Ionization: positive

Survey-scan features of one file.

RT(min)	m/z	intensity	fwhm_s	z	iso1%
16.57	489.413	2.0e2	11	-	-
16.58	526.437	2.1e2	10	-	-
16.58	454.387	1.9e2	12	-	-
16.58	632.572	1.8e2	10	-	-
16.58	564.541	1.7e2	5	-	-
16.59	656.542	5.3e2	7	1	46
16.59	565.511	2.0e2	4	-	-
16.59	536.500	1.7e2	16	-	-
16.60	615.517	1.9e2	12	-	-
16.60	535.480	1.9e2	6	-	-
16.61	612.516	4.7e2	7	1	52
16.61	573.474	2.4e2	6	-	-
16.61	574.487	2.0e2	7	-	-
16.62	613.515	2.5e2	6	-	-
16.62	658.535	2.3e2	12	-	-
16.62	617.490	2.2e2	4	-	-
16.63	593.535	2.1e2	14	-	-
16.63	620.572	2.1e2	4	-	-
16.63	523.490	1.8e2	14	-	-
16.64	580.554	2.1e2	15	-	-
16.65	568.489	4.6e2	6	1	56
16.65	525.468	2.5e2	9	-	-
16.66	538.497	2.3e2	5	-	-
16.66	591.520	1.9e2	2	-	-
16.67	524.468	3.8e2	5	-	-
16.68	441.368	2.0e2	8	-	-
16.68	481.436	1.9e2	14	-	-
16.68	480.433	2.3e2	13	-	-
16.69	485.388	2.5e2	18	1	36
16.69	573.478	2.5e2	7	-	-
16.69	519.463	2.1e2	5	-	-
16.69	557.469	2.0e2	32	-	-
16.69	447.360	1.7e2	6	-	-
16.70	391.282	1.7e3	3	-	-
16.70	392.291	6.2e2	4	-	-
16.70	413.269	5.6e2	5	1	31
16.70	149.024	4.7e2	4	1	13
16.70	803.555	2.9e2	3	1	62
16.70	279.162	2.5e2	4	-	-
16.70	563.507	2.0e2	18	-	-
16.70	600.508	1.7e2	11	-	-
16.71	414.281	1.9e2	4	-	-
16.71	494.452	1.8e2	92	-	-
16.72	565.503	1.9e2	5	-	-
16.73	393.306	2.8e2	3	-	-
16.73	566.543	1.9e2	6	-	-
16.73	569.481	1.8e2	7	-	-
16.73	468.411	1.8e2	6	-	-
16.74	549.502	1.7e2	12	-	-
16.75	620.581	1.8e2	5	-	-
16.75	574.496	1.8e2	6	-	-
16.76	622.591	1.7e2	13	-	-
16.77	595.540	2.0e2	8	-	-
16.77	538.508	1.9e2	7	-	-
16.77	580.557	1.9e2	8	-	-
16.78	604.563	2.2e2	8	-	-
16.78	591.522	2.0e2	6	-	-
16.78	553.491	1.9e2	7	-	-
16.79	603.525	1.9e2	5	-	-
16.79	566.537	1.8e2	4	-	-
16.79	630.546	1.8e2	8	-	-
16.79	587.499	1.8e2	4	-	-
16.80	619.545	1.9e2	5	-	-
16.80	597.523	1.8e2	2	-	-
16.81	610.190	1.3e3	8	1	61
16.81	624.207	2.1e2	7	1	57
16.82	621.565	1.8e2	3	-	-
16.84	609.554	2.0e2	7	-	-
16.84	454.392	1.7e2	5	-	-
16.84	576.526	1.9e2	11	-	-
16.85	503.428	2.2e2	58	-	-
16.86	614.503	2.4e2	16	-	-
16.86	507.464	2.2e2	4	-	-
16.86	493.441	2.0e2	5	-	-
16.87	580.546	2.2e2	4	-	-
16.87	569.488	2.1e2	12	-	-
16.88	606.569	2.4e2	11	-	-
16.88	525.466	2.0e2	6	-	-
16.89	526.438	2.2e2	16	-	-
16.89	592.551	2.2e2	10	-	-
16.89	604.553	2.1e2	17	-	-
16.89	578.548	2.1e2	5	-	-
16.89	557.471	2.0e2	7	-	-
16.89	489.407	2.0e2	12	-	-
16.89	615.514	2.0e2	17	-	-
16.89	632.574	1.9e2	8	-	-
16.89	600.507	1.8e2	15	-	-
16.89	561.492	1.8e2	8	-	-
16.90	617.519	2.1e2	8	-	-
16.90	575.498	2.0e2	4	-	-
16.90	602.534	1.8e2	11	-	-
16.90	605.527	1.9e2	4	-	-
16.90	623.559	1.8e2	6	-	-
16.90	538.511	1.8e2	12	-	-
16.91	531.454	2.4e2	6	1	56
16.91	551.496	2.2e2	4	-	-
16.91	563.499	2.2e2	5	-	-
16.91	618.553	2.0e2	5	-	-
16.91	523.486	1.9e2	4	-	-
16.91	550.516	1.9e2	9	-	-
16.91	601.520	1.8e2	5	-	-
16.92	572.465	2.3e2	38	-	-
16.92	571.481	2.1e2	54	-	-
16.93	658.534	2.1e2	6	-	-
16.93	564.528	2.0e2	27	-	-
16.94	598.521	1.8e2	3	-	-
16.95	620.576	2.2e2	13	-	-
16.95	590.540	2.0e2	10	-	-
16.95	577.525	1.8e2	6	-	-
16.96	580.555	2.0e2	4	-	-
16.97	536.170	1.1e3	5	1	52
16.97	538.518	1.9e2	8	-	-
16.97	597.517	1.8e2	12	-	-
16.98	552.515	2.2e2	5	-	-
16.98	659.542	1.7e2	9	-	-
17.00	700.586	1.9e2	16	-	-
17.02	580.561	2.2e2	5	-	-
17.03	581.501	1.8e2	5	-	-
17.03	612.533	1.8e2	8	-	-
17.04	526.435	1.9e2	9	-	-
17.05	601.512	2.5e2	7	-	-
17.05	608.576	2.3e2	18	-	-
17.05	599.520	2.0e2	23	-	-
17.05	461.385	2.0e2	15	-	-
17.05	541.453	1.8e2	29	-	-
17.05	508.472	1.8e2	6	-	-
17.06	675.684	3.2e3	3	1	47
17.06	339.339	2.0e3	3	-	-
17.06	509.475	2.3e2	39	-	-
17.06	621.559	2.3e2	12	-	-
17.06	618.560	2.3e2	11	-	-
17.06	527.439	2.1e2	33	-	-
17.06	566.550	2.0e2	8	-	-
17.06	633.556	2.0e2	15	-	-
17.06	451.399	1.9e2	58	-	-
17.06	496.456	1.9e2	14	-	-
17.06	338.784	1.4e3	3	-	-
17.06	338.878	1.3e3	2	-	-
17.06	338.625	6.6e2	2	-	-
17.06	321.316	4.6e2	4	-	-
17.06	228.197	3.7e2	4	1	20
17.06	340.362	3.1e2	3	-	-
17.06	493.445	2.9e2	106	-	-
17.06	519.461	2.9e2	39	-	-
17.06	531.456	2.8e2	33	-	-
17.06	551.497	2.7e2	6	-	-
17.06	571.479	2.6e2	11	-	-
17.06	573.485	2.6e2	46	-	-
17.06	547.488	2.5e2	36	-	-
17.06	607.548	2.5e2	29	-	-
17.06	491.430	2.5e2	101	-	-
17.06	589.511	2.4e2	29	-	-
17.06	603.527	2.4e2	25	-	-
17.06	477.414	2.3e2	134	-	-
17.06	559.487	2.3e2	60	-	-
17.06	615.522	2.3e2	21	-	-
17.06	625.541	2.3e2	6	-	-
17.06	561.495	2.2e2	11	-	-
17.06	481.443	2.2e2	96	-	-
17.06	555.473	2.1e2	11	-	-
17.06	656.564	2.1e2	21	-	-
17.06	611.539	2.0e2	5	-	-
17.06	646.591	2.0e2	12	-	-
17.06	628.540	2.0e2	22	-	-
17.06	631.547	2.0e2	12	-	-
17.06	585.501	2.0e2	29	-	-
17.06	613.527	1.9e2	45	-	-
17.06	447.366	1.9e2	60	-	-
17.06	532.466	1.8e2	18	-	-
17.06	643.548	1.8e2	26	-	-
17.06	513.422	1.8e2	19	-	-
17.07	593.534	2.7e2	22	-	-
17.07	605.536	2.5e2	34	-	-
17.07	617.526	2.5e2	18	-	-
17.07	549.494	2.4e2	17	-	-
17.07	524.493	2.3e2	12	-	-
17.07	495.459	2.3e2	94	-	-
17.07	619.552	2.2e2	9	-	-
17.07	597.515	2.2e2	14	-	-
17.07	538.509	2.1e2	4	-	-
17.07	463.400	2.1e2	89	-	-
17.07	536.502	2.1e2	35	-	-
17.07	600.513	2.0e2	9	-	-
17.07	534.491	1.9e2	5	-	-
17.07	449.384	1.9e2	53	-	-
17.08	582.548	2.9e2	12	-	-
17.08	580.553	2.7e2	8	-	-
17.08	658.544	2.6e2	13	-	-
17.08	535.490	2.2e2	12	-	-
17.08	524.487	2.2e2	17	-	-
17.08	489.412	2.1e2	18	-	-
17.08	630.555	2.0e2	14	-	-
17.08	629.538	1.8e2	17	-	-
17.09	592.553	2.8e2	28	-	-
17.09	528.423	2.7e2	58	-	-
17.09	312.329	2.6e2	4	-	-
17.09	570.473	2.4e2	52	-	-
17.09	644.558	2.1e2	4	-	-
17.09	520.472	1.9e2	28	-	-
17.09	498.407	1.9e2	18	-	-
